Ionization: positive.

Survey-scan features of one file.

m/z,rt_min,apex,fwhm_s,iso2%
214.920,6.51,9.0e5,1,-
84.960,6.51,7.6e5,1,-
344.879,6.51,1.5e5,1,-
279.096,6.51,5.0e4,2,-
298.045,6.51,2.8e4,3,-
572.371,6.53,3.9e4,3,-
383.205,6.56,1.8e5,3,2
452.374,6.61,2.3e4,3,5
464.315,6.62,1.4e5,4,3
508.376,6.63,3.0e4,3,-
548.369,6.65,3.5e4,3,-
369.384,6.67,3.8e4,3,-
510.355,6.68,4.6e4,3,3
327.252,6.71,5.2e5,3,1
283.223,6.71,2.1e5,3,1
305.269,6.71,3.4e4,3,4
371.275,6.71,3.4e4,4,3
428.373,6.88,2.4e5,3,-
524.371,6.91,4.7e4,3,3
454.390,6.93,1.3e5,3,3
285.241,7.00,5.6e4,3,2
387.206,7.00,4.1e4,3,-
214.920,7.01,8.9e5,1,-
84.960,7.01,6.9e5,1,-
344.879,7.01,1.6e5,2,-
232.930,7.01,9.7e4,2,-
298.045,7.01,2.5e4,1,-
425.215,7.02,1.6e5,3,-
482.325,7.03,3.5e5,3,2
504.307,7.03,3.8e4,4,-
464.314,7.03,2.3e4,4,-
104.106,7.05,9.8e4,4,-
524.372,7.06,1.4e6,3,2
546.353,7.06,2.0e5,3,3
281.662,7.06,6.7e4,3,-
524.604,7.06,5.8e4,3,-
608.323,7.06,2.8e4,3,8
508.339,7.13,3.4e4,3,4
425.266,7.15,2.0e5,3,2
403.285,7.15,9.7e4,3,-
